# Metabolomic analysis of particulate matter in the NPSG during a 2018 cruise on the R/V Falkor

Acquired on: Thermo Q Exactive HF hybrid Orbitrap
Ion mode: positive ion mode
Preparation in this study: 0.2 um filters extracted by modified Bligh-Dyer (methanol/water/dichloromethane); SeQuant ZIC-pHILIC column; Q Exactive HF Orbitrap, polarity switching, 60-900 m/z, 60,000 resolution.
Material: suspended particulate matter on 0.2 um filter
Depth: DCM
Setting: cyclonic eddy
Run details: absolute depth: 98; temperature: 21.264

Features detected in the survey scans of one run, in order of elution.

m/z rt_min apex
172.955 9.58 3.9e4
291.933 9.60 2.0e5
277.953 9.60 1.9e5
202.041 9.60 1.3e5
294.885 9.60 1.1e5
385.849 9.60 8.5e4
279.950 9.60 8.1e4
292.888 9.60 7.4e4
257.989 9.62 3.5e5
142.007 9.62 2.7e5
185.031 9.62 2.5e5
218.960 9.62 1.3e5
145.001 9.62 1.2e5
232.941 9.62 9.8e4
234.938 9.62 8.3e4
234.097 9.62 6.9e4
194.077 9.62 6.5e4
236.971 9.62 5.9e4
161.033 9.62 5.0e4
260.953 9.62 4.8e4
216.963 9.63 1.4e5
256.987 9.63 1.2e5
99.980 9.63 1.0e5
261.984 9.63 9.8e4
148.043 9.63 9.0e4
210.076 9.63 8.7e4
217.008 9.63 8.5e4
286.977 9.63 8.1e4
202.992 9.63 7.0e4
273.967 9.63 7.0e4
244.984 9.63 6.9e4
219.005 9.63 6.4e4
101.978 9.63 3.9e4
75.100 9.63 3.8e4
214.974 9.65 3.4e5
216.972 9.65 1.5e5
242.987 9.65 1.1e5
197.096 9.65 6.8e4
244.018 9.65 5.6e4
256.001 9.65 4.6e4
190.107 9.66 3.0e5
200.043 9.66 2.9e5
129.066 9.66 6.5e4
139.972 9.66 5.6e4
194.085 9.66 4.5e4
218.139 9.68 2.6e5
437.997 9.68 1.0e5
253.180 9.68 5.7e4
250.128 9.69 1.4e5
95.049 9.69 8.1e4
352.980 9.69 7.6e4
192.102 9.69 5.9e4
224.092 9.69 5.7e4
195.069 9.69 5.6e4
398.968 9.69 4.9e4
501.913 9.69 4.9e4
414.981 9.69 4.6e4
111.069 9.71 2.8e5
185.026 9.71 7.9e4
232.984 9.71 7.6e4
328.978 9.71 6.4e4
167.071 9.71 5.6e4
190.956 9.71 4.1e4
156.077 9.72 1.9e5
151.087 9.72 1.1e5
151.123 9.72 9.2e4
140.067 9.72 6.9e4
439.995 9.72 6.2e4
195.049 9.72 6.2e4
436.254 9.72 5.0e4
374.217 9.72 4.6e4
227.091 9.72 4.6e4
143.070 9.72 4.5e4
254.999 9.72 4.3e4
269.010 9.74 3.3e5
165.051 9.74 3.0e5
241.019 9.74 2.4e5
206.102 9.74 2.3e5
140.004 9.74 2.2e5
135.081 9.74 9.3e4
214.107 9.74 7.1e4
246.134 9.74 6.4e4
188.092 9.74 5.5e4
184.075 9.74 5.3e4
245.139 9.74 3.8e4
231.983 9.75 2.4e5
201.039 9.75 2.3e5
83.015 9.75 1.8e5
220.118 9.75 1.8e5
396.970 9.75 9.1e4
142.002 9.75 8.6e4
172.133 9.75 5.0e4
140.107 9.75 5.0e4
177.091 9.75 4.6e4
360.202 9.75 4.0e4
165.064 9.77 1.8e5
138.027 9.77 1.6e5
230.044 9.77 1.3e5
230.139 9.77 1.2e5
201.112 9.77 1.1e5
196.097 9.77 6.5e4
410.238 9.77 4.8e4
152.036 9.77 4.6e4
287.149 9.77 4.6e4
244.118 9.77 4.5e4
314.002 9.78 1.5e5
314.997 9.78 1.5e5
120.066 9.78 1.3e5
348.202 9.78 1.2e5
302.196 9.78 9.1e4
121.065 9.78 7.4e4
172.097 9.78 5.6e4
207.138 9.78 5.1e4
231.123 9.78 4.7e4
151.148 9.78 4.3e4
397.972 9.78 4.2e4
137.060 9.78 4.2e4
94.546 9.80 3.4e5
130.047 9.80 1.6e5
171.065 9.80 1.2e5
93.070 9.80 1.2e5
106.065 9.80 5.3e4
325.201 9.80 5.0e4
382.243 9.80 5.0e4
140.047 9.80 4.5e4
172.116 9.80 4.3e4
191.107 9.80 4.3e4
165.091 9.81 1.5e5
153.055 9.81 1.3e5
185.081 9.81 1.1e5
229.143 9.81 1.1e5
260.149 9.81 1.1e5
258.134 9.81 7.4e4
250.111 9.81 7.3e4
197.154 9.81 7.0e4
253.965 9.81 5.6e4
332.170 9.81 5.6e4
313.143 9.81 5.3e4
350.181 9.81 5.3e4
286.165 9.81 4.8e4
406.244 9.81 4.7e4
206.077 9.81 4.6e4
315.180 9.81 4.3e4
84.012 9.83 2.0e5
228.123 9.83 1.1e5
167.143 9.83 4.9e4
251.985 9.83 4.7e4
126.091 9.83 3.9e4
81.070 9.84 8.2e4
174.087 9.84 5.9e4
138.055 9.88 3.2e5
110.072 9.88 2.9e5
114.103 9.88 2.7e5
112.087 9.88 2.4e5
109.076 9.88 2.4e5
219.989 9.88 2.2e5
130.098 9.88 2.1e5
85.077 9.88 2.0e5
221.023 9.88 1.9e5
95.061 9.88 1.8e5
140.082 9.88 1.8e5
125.107 9.88 1.8e5
131.118 9.88 1.6e5
212.128 9.88 1.5e5
128.082 9.88 1.5e5
139.972 9.88 1.5e5
180.102 9.88 1.4e5
99.092 9.88 1.1e5
148.106 9.88 1.1e5
76.076 9.88 1.1e5
60.058 9.88 1.0e5
223.987 9.88 9.6e4
117.102 9.88 9.6e4
160.097 9.88 9.3e4
186.112 9.88 9.3e4
105.043 9.88 9.0e4
316.212 9.88 8.4e4
271.116 9.88 7.0e4
285.132 9.88 6.7e4
223.021 9.88 6.6e4
226.144 9.88 6.4e4
138.066 9.88 6.2e4
292.139 9.88 6.0e4
273.133 9.88 5.9e4
183.113 9.88 5.0e4
137.984 9.89 2.6e5
180.999 9.89 1.9e5
96.958 9.89 1.5e5
195.974 9.89 1.1e5
179.997 9.89 7.7e4
267.976 9.89 7.5e4
391.284 9.89 6.0e4
272.185 9.89 4.0e4
84.045 9.91 3.1e5
98.069 9.91 4.9e4
202.107 9.92 2.1e5
171.076 9.92 5.8e4
210.072 9.92 5.2e4
325.201 9.92 4.9e4
177.091 9.92 4.6e4
313.164 9.94 5.9e4
203.091 9.94 5.5e4
245.138 9.94 4.6e4
146.081 9.95 1.2e5
334.222 9.95 5.8e4
297.170 9.95 5.3e4
266.160 9.95 4.5e4
153.127 9.95 4.4e4
184.075 9.95 4.0e4
179.054 9.97 1.2e5
95.049 9.97 6.7e4
125.045 9.98 2.3e5
165.127 9.98 5.5e4
140.107 9.98 5.3e4
396.037 9.98 4.5e4
94.546 10.00 3.3e5
157.086 10.00 1.5e5
282.118 10.00 1.2e5
105.070 10.00 1.1e5
364.196 10.00 6.8e4
183.138 10.00 6.5e4
228.159 10.00 6.1e4
143.070 10.00 5.0e4
83.050 10.00 4.6e4
204.123 10.01 2.8e5
436.254 10.01 6.9e4
299.149 10.01 6.1e4
239.164 10.01 6.0e4
352.233 10.01 5.1e4
127.076 10.03 1.7e5
133.061 10.03 9.4e4
182.044 10.03 7.7e4
169.050 10.03 6.6e4
137.060 10.03 5.7e4
85.065 10.03 5.4e4
280.176 10.03 5.3e4
152.047 10.03 5.1e4
102.046 10.03 4.7e4
89.042 10.03 4.3e4
155.107 10.04 2.0e5
276.144 10.04 1.4e5
60.058 10.04 9.3e4
371.187 10.04 8.8e4
151.075 10.04 8.6e4
360.150 10.04 8.6e4
337.153 10.04 5.3e4
179.143 10.04 4.7e4
272.970 10.06 3.5e5
98.072 10.06 3.5e5
168.065 10.06 3.5e5
99.056 10.06 3.0e5
112.086 10.06 3.0e5
138.055 10.06 2.9e5
89.071 10.06 2.9e5
127.087 10.06 2.9e5
113.071 10.06 2.6e5
105.043 10.06 2.4e5
140.082 10.06 2.2e5
96.958 10.06 1.9e5
377.146 10.06 1.9e5
100.087 10.06 1.9e5
126.066 10.06 1.8e5
106.087 10.06 1.7e5
169.134 10.06 1.2e5
166.086 10.06 1.1e5
269.138 10.06 1.1e5
274.274 10.06 1.0e5
153.074 10.06 1.0e5
127.098 10.06 9.5e4
165.114 10.06 9.0e4
86.072 10.06 8.1e4
295.190 10.06 7.0e4
209.154 10.06 6.2e4
251.128 10.06 6.0e4
226.107 10.06 5.5e4
377.133 10.10 2.1e5
274.165 10.10 1.2e5
227.212 10.10 6.1e4
259.008 10.10 5.3e4
304.212 10.10 5.2e4
166.082 10.10 4.7e4
408.259 10.10 4.1e4
422.238 10.10 4.0e4
216.123 10.12 2.0e5
207.073 10.12 8.4e4
301.165 10.12 8.2e4
285.030 10.12 7.4e4
352.233 10.12 7.1e4
218.102 10.12 6.9e4
172.116 10.12 5.7e4
240.123 10.12 4.3e4
94.546 10.13 3.3e5
167.118 10.13 4.9e4
310.186 10.15 5.1e4
149.133 10.15 4.4e4
101.060 10.16 1.9e5
147.117 10.16 6.0e4
239.164 10.18 6.5e4
406.243 10.18 5.9e4
91.055 10.19 2.2e5
318.191 10.19 1.9e5
248.149 10.19 1.8e5
125.060 10.19 1.7e5
380.228 10.19 1.6e5
195.138 10.19 1.6e5
304.175 10.19 1.5e5
215.128 10.19 1.3e5
288.180 10.19 1.3e5
246.170 10.19 1.3e5
264.144 10.19 9.2e4
357.098 10.19 5.6e4
368.228 10.19 5.5e4
300.181 10.19 4.2e4
318.155 10.19 4.2e4
139.087 10.19 3.9e4
278.160 10.21 2.0e5
408.223 10.21 7.6e4
129.091 10.21 7.5e4
360.238 10.21 6.7e4
173.081 10.21 5.6e4
229.107 10.21 5.5e4
313.143 10.21 4.9e4
114.103 10.21 4.7e4
290.269 10.21 4.4e4
183.113 10.21 4.0e4
63.064 10.22 2.1e5
107.086 10.22 1.4e5
98.069 10.22 5.2e4
87.045 10.24 1.9e5
158.154 10.24 8.6e4
174.113 10.24 8.4e4
225.123 10.24 5.1e4
408.259 10.24 4.6e4
153.127 10.24 4.4e4
164.107 10.24 3.9e4
152.047 10.24 3.8e4
86.061 10.25 2.5e5
234.134 10.25 1.6e5
111.044 10.25 1.2e5
316.175 10.25 7.4e4
231.123 10.25 5.1e4
160.012 10.25 4.5e4
203.092 10.25 4.4e4
244.154 10.27 1.0e5
98.060 10.27 6.6e4
232.118 10.27 6.4e4
420.259 10.27 6.4e4
418.243 10.27 5.5e4
464.993 10.27 5.2e4
185.154 10.27 5.2e4
373.093 10.27 5.2e4
332.170 10.27 5.1e4
294.155 10.27 4.2e4
179.107 10.28 2.0e5
239.139 10.28 1.9e5
299.185 10.28 5.3e4
396.037 10.28 4.6e4
223.096 10.28 4.3e4
191.107 10.28 4.0e4
362.217 10.30 1.6e5
324.202 10.30 1.1e5
232.154 10.30 7.4e4
334.222 10.30 6.5e4
177.091 10.30 6.0e4
165.127 10.30 5.9e4
346.186 10.30 4.8e4
207.102 10.30 4.2e4
175.112 10.30 4.2e4
315.180 10.31 5.7e4
167.071 10.31 5.2e4
179.143 10.31 4.8e4
320.170 10.33 6.9e4
215.092 10.34 9.2e4
192.102 10.34 6.1e4
112.051 10.34 4.8e4
259.118 10.34 4.2e4
106.050 10.36 1.5e5
60.058 10.36 1.0e5
143.067 10.36 9.6e4
88.040 10.36 9.4e4
198.149 10.36 6.4e4
222.149 10.36 4.5e4
118.062 10.37 1.8e5
238.052 10.37 8.1e4
95.049 10.37 7.2e4
214.144 10.37 5.8e4
290.269 10.37 4.8e4
275.149 10.37 4.8e4
273.170 10.37 4.6e4
221.088 10.37 4.6e4
432.259 10.37 3.8e4
76.040 10.39 2.1e5
149.060 10.39 4.9e4
83.050 10.39 4.6e4
240.123 10.39 4.4e4
306.191 10.40 1.5e5
266.160 10.40 4.7e4
268.155 10.40 3.8e4
126.091 10.40 3.8e4
94.546 10.42 3.2e5
